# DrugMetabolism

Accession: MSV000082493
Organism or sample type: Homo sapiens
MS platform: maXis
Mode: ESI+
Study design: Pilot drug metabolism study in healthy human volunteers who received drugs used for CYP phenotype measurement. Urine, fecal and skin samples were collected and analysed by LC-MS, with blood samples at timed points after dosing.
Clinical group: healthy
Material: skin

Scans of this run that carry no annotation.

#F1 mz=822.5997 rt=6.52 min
strong (>30%): 115.073 117.088 137.105 175.130 204.153 233.174 262.197 291.218
medium (5-30%): 99.075 101.092 108.081 157.119 159.134 166.126 176.135 195.147 224.170 234.180 291.719 320.239 349.760 483.359

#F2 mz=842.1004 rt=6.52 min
strong (>30%): 215.143 273.193 526.352 563.379 838.637 839.650 842.101
medium (5-30%): 159.133 203.103 206.142 233.185 235.162 244.163 447.293 476.336 503.323 506.333 621.417 737.493 836.613 838.550 840.145

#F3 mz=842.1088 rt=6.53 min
strong (>30%): 621.417 839.658 842.107
medium (5-30%): 117.087 175.128 186.126 233.175 245.168 301.698 365.141 447.295 499.336 499.371 503.323 505.333 679.461 680.464 682.636 737.496 833.580 838.618 840.364

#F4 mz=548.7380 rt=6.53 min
strong (>30%): 99.076 108.080 117.089 137.103 166.126 175.135 233.173 337.106
medium (5-30%): 78.034 113.054 115.072 118.087 123.108 132.101 157.129 255.176 296.324 299.315 305.114 325.901 529.298 546.396

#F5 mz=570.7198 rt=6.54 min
strong (>30%): 570.718
medium (5-30%): 115.042 123.110 174.069 175.108 193.773 203.092 203.175 249.061 261.130 265.275 271.841 307.105 342.702 349.697 357.151 357.708 365.139 387.223 493.287 539.278 568.512

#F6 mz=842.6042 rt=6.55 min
strong (>30%): 839.659 842.602
medium (5-30%): 99.075 102.097 115.072 117.090 157.120 186.125 215.145 233.176 273.194 331.720 337.103 360.253 505.323 563.370 679.457 737.503 834.099 840.636 840.669 841.100

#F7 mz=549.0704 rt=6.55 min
strong (>30%): 99.079 108.082 117.088 137.101 175.133 298.346
medium (5-30%): 97.061 196.006 232.214 233.180 272.072 291.197 291.217 299.359 337.109 347.188 426.308 491.791 534.502 543.280 545.475 547.359

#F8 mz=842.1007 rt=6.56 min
strong (>30%): 117.087 447.294 839.647 842.107
medium (5-30%): 87.036 99.076 157.121 175.133 233.179 291.220 302.206 331.229 563.390 621.425 622.409 679.451 680.454 737.521 762.551 795.551 839.915 840.562

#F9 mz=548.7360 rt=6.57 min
strong (>30%): 108.081 117.090 157.120 175.132 262.256 337.100
medium (5-30%): 98.981 99.078 111.068 115.073 118.092 233.167 263.256 273.267 291.207 298.329 367.278 493.287 534.496 535.479 545.408 546.473

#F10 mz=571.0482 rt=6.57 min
strong (>30%): 571.052
medium (5-30%): 108.082 166.129 175.061 195.107 233.110 252.152 261.109 303.066 322.209 337.110 338.111 357.204 367.144 380.263 413.295 423.202 425.188 481.986 511.265 523.033 568.339

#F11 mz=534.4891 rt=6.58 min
strong (>30%): 381.801 489.806
medium (5-30%): 226.886 262.256 263.259 281.292 282.281 336.802 357.352 363.795 366.157 397.798 426.794 437.401 446.280 471.802 487.815 490.806 516.484 531.333 531.379 534.483

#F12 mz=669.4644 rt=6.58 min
strong (>30%): 667.538 669.466
medium (5-30%): 97.063 108.077 133.075 137.100 166.137 173.151 175.126 195.093 214.152 233.173 260.187 274.694 319.037 321.205 337.108 360.241 630.891 647.024 650.633 667.455

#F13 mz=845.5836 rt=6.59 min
strong (>30%): 845.584
medium (5-30%): 215.145 842.106 842.603 843.108 843.573 844.077
weak (<5%): 117.085 175.135 233.171 244.168 302.206 331.228 348.207 369.263 447.294 505.326 621.416 795.541 841.576 841.645 842.245

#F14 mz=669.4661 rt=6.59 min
strong (>30%): 669.460
medium (5-30%): 166.125 173.150 174.086 175.126 189.167 191.000 255.152 273.196 284.257 309.282 311.288 353.162 365.135 429.272 453.071 535.347 537.897 543.429 666.563 667.545 667.595

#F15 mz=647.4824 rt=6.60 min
strong (>30%): 337.106
medium (5-30%): 117.087 338.109
weak (<5%): 99.074 115.108 173.151 174.155 233.176 291.218 308.799 413.278 441.089 558.338 625.446 635.373 644.580 645.466

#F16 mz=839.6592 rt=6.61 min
strong (>30%): 839.663
medium (5-30%): 115.072 117.088 159.139 175.130 186.125 215.160 233.172 244.164 264.180 291.215 344.080 389.254 446.748 447.314 523.385 563.374 621.423 737.506 738.503 795.539 836.693

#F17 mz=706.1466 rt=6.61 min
strong (>30%): 365.134 366.142
medium (5-30%): 155.076 261.130 293.210 348.193 704.510 706.143
weak (<5%): 99.077 117.085 135.096 262.194 296.239 297.251 305.879 359.253 415.328 448.271 453.392 525.344 621.446 635.145

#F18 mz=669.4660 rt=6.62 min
strong (>30%): 669.466
medium (5-30%): 77.015 108.083 115.103 153.099 186.117 243.169 262.170 266.991 291.724 323.232 355.297 365.135 552.968 666.457 666.523 666.636 666.982 667.403 667.486 667.555 667.685

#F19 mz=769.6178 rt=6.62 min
strong (>30%): 767.605 769.618
medium (5-30%): 117.092 135.098 174.121 198.000 214.008 281.105 283.258 481.266 498.321 504.317 506.278 517.331 626.392 673.996 675.069 741.561 766.544 767.505 767.793 767.935

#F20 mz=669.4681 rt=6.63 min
strong (>30%): 667.557 669.461
medium (5-30%): 108.078 171.015 175.132 232.999 309.280 311.299 325.216 365.138 369.985 381.195 408.358 497.229 571.511 601.455 637.435 651.063 654.409 666.485 667.217 667.488

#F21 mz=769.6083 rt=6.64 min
strong (>30%): 769.614
medium (5-30%): 309.277 337.099 767.606
weak (<5%): 155.057 161.122 217.096 228.261 259.044 290.177 293.198 439.318 483.306 507.140 582.029 629.553 656.288 685.923 713.072 765.575 767.473 767.518

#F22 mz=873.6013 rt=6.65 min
strong (>30%): 873.596
medium (5-30%): 243.159 872.065
weak (<5%): 175.127 203.182 217.098 269.046 302.135 309.286 358.193 371.200 455.054 505.343 549.154 561.361 737.587 795.538 822.568 841.566 870.702 871.117 871.604

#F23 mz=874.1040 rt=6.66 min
strong (>30%): 874.104
medium (5-30%): 233.178 871.128 871.625 872.124 872.590
weak (<5%): 94.065 99.074 203.006 217.104 252.160 291.220 344.872 389.771 503.665 555.129 563.371 621.433 822.903 853.601 870.601 871.416

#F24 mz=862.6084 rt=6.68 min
strong (>30%): 99.076 101.092 117.088 157.121 175.133 186.124 215.140 233.173 243.156 244.162 273.186 302.209 360.246 389.265 447.287 505.338 621.414 679.449 737.495 858.579 859.081 859.575

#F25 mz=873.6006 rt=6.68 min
strong (>30%): 873.599
medium (5-30%): 871.128 871.621
weak (<5%): 97.060 101.090 157.113 232.112 235.156 244.160 267.180 273.699 331.744 390.268 427.682 447.293 505.346 546.113 554.574 621.413 622.419 679.461 869.564

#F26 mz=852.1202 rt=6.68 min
strong (>30%): 115.072 117.087 137.104 175.130 204.153 233.181 291.217
medium (5-30%): 99.075 101.090 108.083 157.118 166.126 195.147 200.119 262.195 291.727 320.240 407.298 425.315 541.392 599.442 831.601

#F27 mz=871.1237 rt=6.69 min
strong (>30%): 117.088 186.122 244.164 273.188 621.429 863.120 871.116
medium (5-30%): 87.036 115.079 267.174 299.767 337.201 447.305 554.374 563.380 565.053 566.752 680.454 737.499 795.547 853.305 853.594

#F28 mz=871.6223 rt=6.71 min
strong (>30%): 157.099 273.186 389.252 505.339 563.385 621.432 862.623 871.629
medium (5-30%): 87.037 215.142 217.163 302.205 302.703 447.291 503.319 507.340 564.382 622.420 679.460 795.552 828.039 852.302

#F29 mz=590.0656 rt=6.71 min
strong (>30%): 590.068
medium (5-30%): 165.127 175.123 194.103 204.147 214.136 215.143 227.196 232.122 233.110 252.818 261.137 299.124 310.317 337.103 408.224 409.268 423.190 426.106 429.298 531.822 562.058

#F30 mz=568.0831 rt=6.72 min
strong (>30%): 108.083 117.087 137.104 166.123 175.130
medium (5-30%): 99.078 115.072 127.144 133.084 195.146 219.985 231.157 233.171 291.213 310.303 337.113 367.272 407.191 411.361 437.140 483.352 565.561

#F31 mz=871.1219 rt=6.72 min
strong (>30%): 101.090 157.118 505.333 563.378 737.506 795.541 863.105 871.119
medium (5-30%): 186.127 187.136 191.126 233.178 330.978 360.751 389.284 447.290 454.242 565.385 621.442 679.456 738.511 796.544

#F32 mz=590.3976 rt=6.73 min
strong (>30%): 590.399
medium (5-30%): 79.057 99.078 117.087 120.095 175.086 175.132 193.770 194.109 203.092 213.120 213.785 244.167 247.830 251.195 263.132 290.154 357.202 435.272 447.284 541.946 587.055

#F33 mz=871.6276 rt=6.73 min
strong (>30%): 871.626
medium (5-30%): 117.087 157.105 175.129 177.116 186.123 244.167 273.186 302.199 390.257 418.290 447.293 448.317 505.340 563.381 619.398 621.422 679.463 795.539 853.594 869.613 870.114

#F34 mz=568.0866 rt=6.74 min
strong (>30%): 108.082 115.072 117.086 137.105 233.171
medium (5-30%): 99.076 101.089 146.094 157.119 175.130 204.150 217.106 222.023 282.276 299.307 310.308 367.270 397.193 411.364 484.377 565.565 566.566

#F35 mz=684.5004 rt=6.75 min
strong (>30%): 108.081 117.088 175.132 233.173
medium (5-30%): 87.038 99.077 137.103 157.121 166.125 175.111 176.135 215.158 234.174 261.127 291.217 310.188 321.696 337.099 338.110 365.134 367.146 681.555

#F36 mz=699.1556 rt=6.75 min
strong (>30%): 101.090 117.088 117.955 159.133 233.174 247.833 248.175 283.262 337.103 360.253 380.244 381.133 438.790 440.313 467.307 495.322 505.340 553.867 554.373 622.422 697.464 697.556

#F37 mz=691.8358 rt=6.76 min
strong (>30%): 108.081 117.088 137.105 166.126 233.177
medium (5-30%): 99.075 101.091 115.108 118.095 157.117 186.120 195.149 195.799 215.148 234.836 262.199 302.207 337.237 447.301 562.371 621.420 689.553

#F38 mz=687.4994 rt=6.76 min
strong (>30%): 99.075 101.093 108.083 115.072 117.087 157.122 166.125 175.130 233.174 685.500
medium (5-30%): 75.038 87.040 115.109 137.104 195.149 204.155 215.148 232.184 291.216 425.309 447.295 685.430

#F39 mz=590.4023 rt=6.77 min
strong (>30%): 590.399
medium (5-30%): 117.087 133.087 137.098 137.131 154.972 171.134 174.068 193.773 194.103 199.065 263.122 289.188 291.213 328.211 366.153 379.970 393.373 415.238 435.253 545.376 587.540

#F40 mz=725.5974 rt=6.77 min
strong (>30%): 663.454 725.588
medium (5-30%): 203.007 240.093 309.273 371.097 495.262 496.283 548.479 551.334 572.622 593.991 595.398 607.391 608.397 662.010 664.459 665.461 686.439 701.057 723.470 723.554

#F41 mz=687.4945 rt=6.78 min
strong (>30%): 108.082 115.072 117.087 137.105 175.132 233.174
medium (5-30%): 87.041 118.091 166.132 176.134 185.132 204.156 214.153 224.163 279.198 291.218 313.192 367.289 505.343 621.415 685.430 685.505

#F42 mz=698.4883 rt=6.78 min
strong (>30%): 233.177 247.832 438.290 698.486
medium (5-30%): 115.108 175.133 186.128 248.166 267.177 389.258 409.269 437.789 438.791 447.282 496.322 505.337 554.868 555.876 583.890 622.412 661.441 696.508

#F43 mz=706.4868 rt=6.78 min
strong (>30%): 365.135 706.483
medium (5-30%): 101.091 227.210 232.116 233.176 261.141 283.260 325.219 337.107 366.136 409.256 410.266 487.341 621.430 703.548 704.499 704.848
weak (<5%): 137.104 150.134 233.115 409.756

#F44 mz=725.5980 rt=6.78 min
strong (>30%): 663.453 725.588
medium (5-30%): 174.088 365.138 495.268 551.332 607.393 608.396 664.456 685.440 723.536 723.573
weak (<5%): 117.086 315.084 320.141 439.207 576.428 663.399 664.856 681.987 690.957 721.821

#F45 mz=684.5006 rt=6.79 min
strong (>30%): 108.081 115.071 117.088 137.102 175.133 233.176 291.219 366.137
medium (5-30%): 87.040 99.076 118.092 157.118 166.127 166.151 173.152 337.107 338.114 365.139 367.148 425.311 681.558 682.577

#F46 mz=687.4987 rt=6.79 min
strong (>30%): 99.076 101.091 108.082 115.072 117.086 137.104 166.125 173.152 175.129 195.145 233.173 685.431
medium (5-30%): 115.107 157.122 186.123 204.152 215.149 224.167 291.213 320.239 483.348 684.479

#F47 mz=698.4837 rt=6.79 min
strong (>30%): 698.488
medium (5-30%): 117.090 157.119 228.808 233.179 267.179 287.193 302.718 331.211 338.108 380.253 409.270 409.779 429.297 438.287 438.790 445.293 467.311 554.361 621.408 680.449 696.582

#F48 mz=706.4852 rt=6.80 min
strong (>30%): 175.129 365.137 366.139 706.480
medium (5-30%): 115.076 117.090 157.125 227.210 267.173 283.267 284.274 349.261 422.302 425.318 467.318 562.865 651.458 680.472 699.183 703.544 704.555 704.831

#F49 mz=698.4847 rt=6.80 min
strong (>30%): 698.485
medium (5-30%): 186.121 195.149 215.149 233.173 247.831 248.162 267.179 305.872 319.188 337.102 409.266 438.293 438.788 467.308 467.812 496.328 496.837 554.372 621.418 696.011 696.493

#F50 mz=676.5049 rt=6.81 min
strong (>30%): 337.104 365.134
medium (5-30%): 117.093 233.176 366.144
weak (<5%): 115.073 163.958 175.021 175.135 231.189 291.203 338.105 364.163 365.074 365.262 397.386 465.347 510.814 597.528 656.378 673.500 674.498

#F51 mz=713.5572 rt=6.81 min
strong (>30%): 85.063 117.085 174.159 175.134 242.981 267.068 269.219 273.176 330.222 348.262 679.475 710.803 710.883 711.567 711.809
medium (5-30%): 87.039 118.094 185.115 224.167 294.247 671.070 704.469

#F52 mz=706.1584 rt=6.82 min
strong (>30%): 365.137 706.154
medium (5-30%): 155.107 166.138 175.131 181.159 186.122 233.171 283.258 284.264 291.213 319.678 364.917 366.141 380.140 380.240 429.290 505.347 512.337 620.616 702.580 704.501

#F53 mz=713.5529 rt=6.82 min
strong (>30%): 713.556
medium (5-30%): 155.104 166.123 183.097 204.156 205.129 213.798 227.197 284.115 289.158 309.327 313.195 337.109 356.172 369.196 396.370 505.335 679.456 710.135 711.488 711.570 711.729

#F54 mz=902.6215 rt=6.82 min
strong (>30%): 902.621
medium (5-30%): 117.087 137.095 166.122 173.007 175.136 255.157 331.727 337.080 353.975 389.273 394.292 457.135 507.670 534.876 621.408 647.950 776.068 899.121 899.643 900.133 900.633

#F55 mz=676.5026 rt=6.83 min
strong (>30%): 337.104 365.137
medium (5-30%): 366.140
weak (<5%): 115.107 117.089 139.106 175.129 213.220 225.012 227.198 279.170 286.888 338.113 367.143 419.041 512.461 513.312 516.983

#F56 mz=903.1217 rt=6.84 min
strong (>30%): 901.617 903.122
medium (5-30%): 186.125 215.142 221.122 258.166 273.703 337.105 360.972 389.273 530.436 597.035 605.509 698.996 719.468 736.483 736.778 737.485 738.513 890.463 899.603 900.144

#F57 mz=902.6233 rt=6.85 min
strong (>30%): 902.619
medium (5-30%): 233.172 273.186 898.701 899.648 900.135 900.644
weak (<5%): 81.022 115.072 185.113 235.185 254.193 330.220 398.281 399.301 640.413 691.424 795.541 815.205 854.583 898.140 899.131

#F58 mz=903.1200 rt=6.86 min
strong (>30%): 903.125
medium (5-30%): 175.133 900.129 900.642 901.166 901.616
weak (<5%): 102.093 135.102 186.120 206.141 215.141 235.150 273.182 563.377 637.316 795.535 865.303 884.013 893.199 899.640 899.693 900.192

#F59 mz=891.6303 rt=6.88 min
strong (>30%): 117.085 157.122 159.136 175.131 185.115 186.123 215.143 233.174 244.163 273.191 302.211 505.352 563.378 621.421 679.460 737.502 795.538 887.587 888.097 888.606
medium (5-30%): 83.080 447.290

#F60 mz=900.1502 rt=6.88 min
strong (>30%): 389.260 505.338 621.415 897.698 898.151 900.138
medium (5-30%): 264.182 273.188 291.209 302.207 311.263 331.234 371.062 443.198 447.291 563.394 679.458 737.502 843.124 853.171 892.131 897.632

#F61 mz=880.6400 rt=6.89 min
strong (>30%): 99.078 115.071 117.087 175.131 233.174 262.195 291.218 349.261
medium (5-30%): 87.038 101.091 108.083 137.103 157.121 159.135 166.125 204.153 217.104 320.733 367.268 378.282 541.395 599.444

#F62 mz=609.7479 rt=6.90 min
strong (>30%): 609.744
medium (5-30%): 118.092 175.131 186.120 207.137 213.115 215.145 219.142 232.114 243.967 250.119 286.854 290.156 297.241 309.223 338.148 377.222 496.365 530.408 563.383 592.559 607.395

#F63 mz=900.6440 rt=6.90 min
strong (>30%): 157.119 679.464 737.495 738.522 795.554 853.590 891.625 899.108 900.649
medium (5-30%): 117.087 160.130 233.172 292.224 302.215 313.195 389.263 418.287 418.794 448.303 505.328 563.369 735.481
